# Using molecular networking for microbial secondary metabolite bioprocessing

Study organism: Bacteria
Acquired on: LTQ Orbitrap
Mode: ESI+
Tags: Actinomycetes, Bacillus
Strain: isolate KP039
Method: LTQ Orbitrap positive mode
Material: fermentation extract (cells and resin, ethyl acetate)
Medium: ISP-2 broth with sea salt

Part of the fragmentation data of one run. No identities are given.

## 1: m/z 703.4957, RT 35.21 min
strong (>30%): 419.2240
medium (5-30%): 199.1658 204.1859 252.0685 271.2464 271.9008 272.1135 272.1777 272.2554 273.8177 284.0767 349.9260 349.9680 357.3383 375.1984 399.0795 420.2271 436.2104 441.4960 448.1253 477.6535 481.0146 615.4411 625.0405 645.2950 651.9840 703.4933
weak (<5%): 271.8114

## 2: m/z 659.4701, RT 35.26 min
strong (>30%): 375.1976
medium (5-30%): 273.8172 329.2226 376.2014 571.4153 645.2777 659.4672
weak (<5%): 199.1601 204.1850 209.9532 252.0618 264.1046 265.8237 265.8613 266.0369 284.0770 331.1719 349.1847 419.0093 423.9561 431.6559 448.1130 551.5928 572.4214 578.1274 591.8951 609.5331 638.3103

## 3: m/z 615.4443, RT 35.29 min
strong (>30%): 331.1714
medium (5-30%): 273.8173 284.0765 287.1460 305.1555 332.1752 527.3896 615.4441
weak (<5%): 179.0519 182.8045 190.0092 204.1859 216.1949 237.7686 264.1031 265.8053 271.9192 273.0075 291.3005 300.7081 373.4245 404.0826 438.8000 448.1124 521.0951 528.3901 547.7665 550.8844

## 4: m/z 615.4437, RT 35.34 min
strong (>30%): 331.1716
medium (5-30%): 199.1661 272.2434 272.2628 273.8177 284.0787 329.2356 332.1753 527.3909 615.4402
weak (<5%): 176.1077 204.1838 217.8352 235.1072 265.9004 271.7470 271.8132 272.1666 272.2894 272.8410 273.0050 273.0506 297.7888 400.7279 402.4359 434.0674 500.5733 556.6439

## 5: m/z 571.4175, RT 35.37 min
strong (>30%): 273.8174 287.1456
medium (5-30%): 164.8563 166.1026 179.9736 187.2389 198.1492 199.1706 204.1822 207.8118 219.2408 233.9350 245.1729 252.0759 264.1021 265.8203 272.2314 284.0775 288.1533 311.7007 329.2424 386.1069 394.8906 402.7001 407.9792 448.1357 536.1841 566.3865

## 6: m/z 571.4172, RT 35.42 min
strong (>30%): 273.8173 287.1454
medium (5-30%): 147.8345 152.1811 173.1391 178.0299 190.7795 199.1716 204.1822 211.0691 252.0728 258.1422 265.7238 265.8821 284.0783 321.8478 329.2332 357.6557 367.1165 404.7834 439.3382 448.1267 497.7690 571.4165

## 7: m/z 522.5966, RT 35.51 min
strong (>30%): 270.3148 273.8177 298.3459
medium (5-30%): 204.1852 264.1046 271.3188 284.0774 299.3491 311.2931 448.1396 463.3024 505.4081
weak (<5%): 135.9061 159.2079 169.9857 174.1531 182.9806 186.1004 199.1716 240.0054 247.0643 268.2997 272.2834 296.3307 327.3401 329.2455 337.0021 381.0635

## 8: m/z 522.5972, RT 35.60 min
strong (>30%): 270.3147 273.8173 298.3457
medium (5-30%): 204.1849 252.0652 264.1030 271.3185 284.0774 299.3493 334.9524 380.0768 463.3019 505.4058
weak (<5%): 134.8260 140.0847 199.1634 278.9240 313.3161 366.3758 373.2018 402.4515 407.9260 417.4867

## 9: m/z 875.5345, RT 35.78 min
strong (>30%): 273.8173 662.3958 704.4060 762.4470 776.4608 789.4581 790.4609 803.4742 804.4772
medium (5-30%): 264.1033 284.0775 449.2626 477.2570 563.3282 576.3240 590.3339 663.3989 676.3753 677.3780 680.4061 743.4547 757.4684 761.4672 763.4499 775.4778 777.4661 819.4633 847.5373

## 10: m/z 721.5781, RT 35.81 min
strong (>30%): 273.8173 397.2733
medium (5-30%): 252.0544 284.0770 329.2149 398.2766 448.0960 645.2565
weak (<5%): 199.1544 204.1864 229.9280 233.1448 236.0162 242.2167 264.1025 265.7069 265.7892 319.2240 328.2679 368.2885 368.6899 389.9646 441.5314 448.9530 466.7405 561.4023 570.2851 704.3945

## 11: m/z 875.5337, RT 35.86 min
strong (>30%): 662.3954 663.3987 762.4469 776.4614 789.4573 790.4614 803.4733 804.4763
medium (5-30%): 273.8173 449.2609 477.2553 549.3126 563.3278 576.3231 590.3387 676.3751 677.3768 680.4059 704.4053 705.4098 743.4529 757.4680 761.4620 763.4496 775.4783 777.4659 819.4673 847.5350

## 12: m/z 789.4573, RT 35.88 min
strong (>30%): 273.8172 676.3748 677.3781 743.4521
medium (5-30%): 477.2560 576.3236 577.3257 590.3380 645.2734 662.3963 744.4585 761.4645 762.4713
weak (<5%): 229.0267 239.0027 252.0588 264.1024 300.3653 342.3596 363.1898 442.5190 448.1065 521.0731 591.3355 640.1394 651.9624 663.2731 748.8683

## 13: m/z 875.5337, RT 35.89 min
strong (>30%): 662.3956 762.4468 776.4625 789.4581 790.4612 803.4738 804.4769
medium (5-30%): 273.8170 449.2609 477.2559 549.3121 563.3275 576.3232 590.3392 663.3994 676.3751 677.3774 680.4064 704.4062 705.4107 743.4528 757.4684 763.4496 777.4666 791.4651 805.4827 819.4689 847.5343

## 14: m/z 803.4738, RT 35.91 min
strong (>30%): 704.4055 705.4084 757.4678
medium (5-30%): 273.8175 576.3234 590.3376 591.3400 662.3948 758.4708 775.4785 776.4802
weak (<5%): 252.0602 265.9234 272.1095 272.1622 272.2261 272.2640 272.3322 329.2198 418.3925 448.1069 452.5417 577.3267 588.2056 645.2708 651.9813 663.3984 734.0656

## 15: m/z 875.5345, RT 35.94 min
strong (>30%): 662.3961 762.4474 776.4625 789.4586 790.4614 803.4742 804.4775
medium (5-30%): 273.8173 449.2608 477.2559 549.3134 563.3276 576.3239 590.3395 663.3998 676.3753 677.3790 680.4067 704.4064 705.4098 743.4529 757.4683 761.4635 763.4514 775.4785 777.4661 819.4691 847.5362

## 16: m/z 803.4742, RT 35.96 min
strong (>30%): 273.8174 704.4064 705.4087 757.4683 775.4792
medium (5-30%): 264.1034 284.0782 329.2164 448.0978 477.2541 576.3243 590.3383 591.3448 645.2654 662.3969 663.3997 758.4741 776.4836
weak (<5%): 252.0551 275.8510 335.6833 345.0267 378.7921 488.1437 651.9990 661.9353 746.5921 747.9760

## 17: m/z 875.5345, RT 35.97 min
strong (>30%): 662.3962 663.3994 762.4476 776.4630 789.4588 790.4619 803.4745 804.4771
medium (5-30%): 273.8171 449.2604 477.2564 563.3282 576.3239 590.3391 676.3754 677.3790 680.4077 704.4061 705.4096 743.4543 757.4696 763.4511 777.4670 791.4673 805.4852 819.4683 847.5365 848.5381

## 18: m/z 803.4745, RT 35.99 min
strong (>30%): 273.8176 704.4059 705.4103 757.4681 775.4785
medium (5-30%): 252.0520 264.1036 284.0765 448.0876 576.3214 590.3394 591.3408 645.2525 662.3952 758.4720 776.4847
weak (<5%): 329.2098 334.9633 373.2118 405.8609 418.4146 426.4862 442.6558 531.0803 551.3108 663.4006 703.2867 710.5803

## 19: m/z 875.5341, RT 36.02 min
strong (>30%): 662.3956 663.3991 762.4468 776.4622 789.4578 790.4611 803.4737 804.4770
medium (5-30%): 273.8172 449.2612 477.2552 563.3282 576.3227 590.3388 676.3748 677.3749 680.4059 704.4063 705.4084 743.4548 757.4680 763.4496 775.4789 777.4670 791.4654 805.4828 819.4686 847.5322

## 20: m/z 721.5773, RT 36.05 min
strong (>30%): 273.8172 397.2732
medium (5-30%): 398.2770 645.2486
weak (<5%): 194.1402 198.1651 199.1516 204.1854 204.9407 252.0511 284.0771 286.6952 302.3058 311.2482 339.0059 345.9439 360.8643 379.9724 426.7446 441.2565 441.4728 448.0901 458.4334 472.3382 547.7726 578.2239 633.2936 651.8951

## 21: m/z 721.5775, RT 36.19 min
strong (>30%): 397.2734
medium (5-30%): 204.1892 252.0602 272.1270 273.8169 329.2219 398.2763 448.1123 645.2781
weak (<5%): 199.1588 237.0794 265.7383 270.8196 271.3079 271.7919 271.8709 272.0456 272.0854 272.1643 272.2237 272.2660 272.2993 272.3214 272.7108 272.7213 475.0764 488.1324 651.9863

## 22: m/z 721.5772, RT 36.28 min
strong (>30%): 273.8169 397.2733
medium (5-30%): 199.1570 252.0588 264.1010 284.0760 329.2183 398.2770 448.0988 645.2641
weak (<5%): 204.1887 312.3379 315.1790 428.3983 443.0975 456.1167 571.6115 605.5509 651.8970

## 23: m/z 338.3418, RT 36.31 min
strong (>30%): 303.3036 321.3139
medium (5-30%): 254.2474 268.2629 273.8171 304.3067 322.3175
weak (<5%): 149.1325 163.1482 177.1632 184.1699 198.1846 199.1540 204.1882 205.1949 208.2114 212.2004 218.8048 225.9185 226.2162 240.2310 252.0546 278.8554 282.2768 284.0781 322.3761 329.2142 334.9136

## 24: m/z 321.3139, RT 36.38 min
strong (>30%): 303.3034
medium (5-30%): 177.1629 198.0364 252.0613 271.9144 272.0755 272.1014 272.2857 272.3134 273.8167 284.0778
weak (<5%): 105.0951 172.0196 190.9572 204.1924 204.1970 234.1041 254.2575 265.8215 272.1732 273.0519 295.0718 303.7412

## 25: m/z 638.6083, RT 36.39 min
strong (>30%): 273.8170 283.2622 311.2934
medium (5-30%): 284.2651 312.2971
weak (<5%): 190.1184 199.1517 252.0510 264.1029 265.8256 266.0985 268.1740 284.0774 315.8020 327.2582 329.2089 363.1057 373.1793 427.1530 441.3566 441.4452 448.0891 497.5696 574.3606 609.9861

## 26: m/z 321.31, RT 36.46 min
strong (>30%): 303.3037
medium (5-30%): 199.1502 272.2798 273.8174
weak (<5%): 84.0344 98.0645 126.0763 135.1169 135.9586 177.0241 177.1634 190.9865 217.9599 219.2111 252.0487 265.9597 270.7139 271.7920 271.8456 271.9471 272.0009 272.1197 272.3379 272.8377 283.9679 284.0767

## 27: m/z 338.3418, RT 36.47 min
strong (>30%): 303.3038 321.3142 322.3177
medium (5-30%): 240.2318 254.2470 268.2631 273.8173 304.3072
weak (<5%): 135.1167 149.1322 156.1384 163.1479 170.1536 177.1635 184.1689 191.1790 198.1847 205.1947 209.1893 212.2005 219.2103 223.2046 226.2158 233.2260 247.2413 282.2779 296.2940 329.2137

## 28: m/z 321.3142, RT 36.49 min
strong (>30%): 273.8177 303.3038
medium (5-30%): 199.1593 204.1862 284.0781 304.3063
weak (<5%): 88.9756 100.8972 133.1131 155.0247 183.9169 242.2922 265.7126 296.7328 305.2477 305.8194

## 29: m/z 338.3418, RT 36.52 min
strong (>30%): 303.3037 321.3141
medium (5-30%): 240.2314 254.2470 268.2626 273.8174 304.3071 322.3176
weak (<5%): 135.1168 149.1322 163.1477 177.1634 181.1581 184.1694 191.1789 198.1848 204.1859 205.1941 207.2096 212.2003 219.2097 226.2158 247.2428 264.1039 269.2671 282.2785 284.0773 329.2317

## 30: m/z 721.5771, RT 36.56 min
strong (>30%): 273.8170 397.2735
medium (5-30%): 284.0774 398.2769 645.3099
weak (<5%): 191.0414 199.1648 204.1876 218.0634 252.0732 264.1024 265.9639 272.9137 274.7026 334.3802 351.7249 389.6812 438.2977 448.1203 517.8357 547.7872 552.3917 645.6190 714.3414

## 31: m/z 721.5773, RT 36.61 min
strong (>30%): 397.2735
medium (5-30%): 199.1605 265.7867 271.9552 272.3370 273.8176 284.0776 329.2260 398.2767 448.1110 645.2820
weak (<5%): 241.9157 252.0615 271.9986 272.1784 272.2315 272.2532 272.2689 272.3243 272.7536 272.8007 273.2984 274.7108 296.8612 364.8675 395.6907 605.3401 651.9089

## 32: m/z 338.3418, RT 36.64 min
strong (>30%): 303.3038 321.3144 322.3182
medium (5-30%): 198.1853 264.1035 268.2621 273.8176 304.3072
weak (<5%): 116.1065 124.0275 135.1170 149.1320 154.0758 177.1640 184.1689 192.1920 199.1558 202.9724 226.2176 227.9575 232.8133 252.0668 265.8618 274.1570 284.0771 302.2554 312.8434 329.2296

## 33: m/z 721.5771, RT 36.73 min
strong (>30%): 273.8174 397.2734
medium (5-30%): 199.1730 252.0784 264.1036 284.0788 398.2756 418.3808 645.3209 651.9243
weak (<5%): 204.1851 232.0727 252.2312 265.7760 265.8747 307.8627 329.2439 346.9582 347.0291 386.0319 448.1443 461.7990 469.7143 495.5030 531.8476 578.0583 673.0040 681.7382

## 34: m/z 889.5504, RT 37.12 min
strong (>30%): 273.8170 676.4110 776.4603 803.4739 804.4756 817.4891
medium (5-30%): 252.0723 264.1045 329.2350 448.1283 463.2774 477.2530 563.3245 576.3209 590.3408 645.3008 646.3484 662.3943 677.4141 690.3868 704.3984 757.4730 777.4655 790.4767 791.4844 818.4891 819.4722 861.5537

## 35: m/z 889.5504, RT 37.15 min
strong (>30%): 676.4111 776.4619 790.4777 803.4738 804.4766
medium (5-30%): 273.8172 284.0779 463.2765 563.3286 576.3254 590.3399 645.2900 662.3954 663.3995 677.4139 690.3904 691.3955 704.4075 718.4214 757.4695 777.4672 791.4818 805.4808 817.4898 818.4921 861.5492
weak (<5%): 449.2605 792.4930

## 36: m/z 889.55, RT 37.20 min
strong (>30%): 676.4113 776.4617 790.4786 803.4739 804.4769 817.4899
medium (5-30%): 273.8177 563.3282 590.3410 646.3462 662.3960 677.4142 690.3917 704.4088 718.4185 757.4677 758.4728 771.4832 775.4808 777.4675 791.4816 818.4932 819.4627 861.5501
weak (<5%): 273.0518 463.2769 663.3976 705.4178

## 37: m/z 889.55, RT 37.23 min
strong (>30%): 676.4113 776.4631 790.4791 803.4741 804.4767 817.4899
medium (5-30%): 273.8174 463.2764 563.3289 590.3404 662.3964 663.3980 677.4138 690.3881 704.4060 718.4221 757.4672 775.4785 777.4672 791.4819 805.4822 818.4915 819.4611 861.5532
weak (<5%): 264.1042 284.0787 609.4432 758.4745

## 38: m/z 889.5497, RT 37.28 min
strong (>30%): 273.8173 676.4128 790.4774 803.4744 804.4763 817.4888
medium (5-30%): 252.0665 329.2278 448.1204 463.2754 563.3286 590.3353 645.2864 645.3482 646.3500 662.3968 677.4165 690.3934 704.4030 718.4224 757.4686 775.4758 776.4625 777.4669 791.4835 817.0955 818.4933 861.5519

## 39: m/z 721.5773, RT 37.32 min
strong (>30%): 397.2733
medium (5-30%): 273.8173 398.2766 645.2821
weak (<5%): 199.1623 204.1908 252.0645 265.7542 265.7773 284.0776 300.8320 314.1017 329.2281 350.8207 388.8147 448.1160 472.3344 516.9387 534.6666 538.9231 547.7830 607.0984 608.9871 612.5811 627.4596 651.9124 680.1882 696.2309

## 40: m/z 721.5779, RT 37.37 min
strong (>30%): 397.2734
medium (5-30%): 273.8178 284.0780 398.2770 645.3051
weak (<5%): 199.1676 204.1867 218.2243 252.0746 255.3147 265.7770 265.8318 271.7124 271.7573 271.8460 272.1759 272.1935 272.2150 272.3105 272.3260 273.1888 329.2388 434.9359 443.7593 448.1299 520.8670 569.0722 652.4225

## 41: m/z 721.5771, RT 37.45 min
strong (>30%): 397.2729
medium (5-30%): 273.8170 398.2754 645.3409
weak (<5%): 200.2162 204.1888 246.7408 249.2129 252.0892 264.1032 265.3195 265.7607 281.8260 284.0768 316.3788 329.2604 354.9202 361.4285 431.2955 448.1557 474.9481 509.2553 547.8285 567.6949 585.3048

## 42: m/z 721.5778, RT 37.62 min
strong (>30%): 397.2730
medium (5-30%): 204.1871 264.1035 273.8169 398.2764
weak (<5%): 199.1907 200.8037 252.1031 265.7411 284.0779 304.0020 329.2740 334.7581 334.9608 387.0664 403.0595 448.1780 456.9563 492.7542 498.1809 524.2403 547.8523 594.9678 599.1270 645.3790 651.9891 660.8423 698.7797

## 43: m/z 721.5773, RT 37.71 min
strong (>30%): 273.8172 397.2734
medium (5-30%): 199.1891 204.1897 252.0994 284.0778 329.2729 398.2762 448.1772 645.3730
weak (<5%): 266.9230 272.2385 277.2376 350.7057 363.9873 380.1871 422.4824 457.2930 505.3244 519.0029 533.5852 616.8924 673.0031 711.5099

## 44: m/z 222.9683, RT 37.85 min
strong (>30%): 160.9763
medium (5-30%): 98.9842 124.9997 199.1933 204.1892
weak (<5%): 56.9744 60.9606 62.0826 73.0573 79.9709 81.0094 84.0806 98.9349 106.1449 110.0323 114.0366 137.9880 183.8275

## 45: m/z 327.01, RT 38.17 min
strong (>30%): 251.0001
medium (5-30%): 98.9843 174.9922 273.8181
weak (<5%): 204.1934 225.1833 246.9274 252.0973 265.8883 268.0116 284.0783 288.8443

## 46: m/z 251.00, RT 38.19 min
strong (>30%): 98.9842 174.9920
medium (5-30%): 199.1840 204.1944
weak (<5%): 61.9431 66.9091 91.9403 98.1069 114.9137 116.9953 117.1405 151.1312 157.8764 174.0418 208.7523

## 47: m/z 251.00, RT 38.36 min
strong (>30%): 98.9843 174.9922
weak (<5%): 55.0092 75.9442 118.0676 126.0262 193.8066 199.1661 204.1908 218.1658 229.8934 237.7607

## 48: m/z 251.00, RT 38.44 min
strong (>30%): 98.9843 174.9922
weak (<5%): 65.0843 66.0312 96.9352 102.8549 152.8056 161.8408 191.0691 199.1774 204.9561 235.0426

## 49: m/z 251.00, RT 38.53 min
strong (>30%): 98.9842 174.9921
medium (5-30%): 204.1904
weak (<5%): 95.8652 103.0047 103.9391 105.9409 140.0196 152.8337 154.1480 154.8935 156.1362 199.1761

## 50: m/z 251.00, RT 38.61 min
strong (>30%): 98.9842 174.9921
weak (<5%): 60.8986 75.9221 79.8824 95.0379 97.0427 115.0189 160.8814 166.1593 177.8582 199.1832 204.1936

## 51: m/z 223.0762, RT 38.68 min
strong (>30%): 137.0391 177.0703
medium (5-30%): 149.0235 160.0550 160.9766 177.0337 177.0548 218.0971
weak (<5%): 54.0637 56.0335 71.0651 73.0430 83.0926 86.0954 103.0333 119.0284 141.9479 145.1893 156.9964 177.0071 178.1221 184.0352 196.1332 199.0914 199.1898 200.9725 201.0332 204.1918
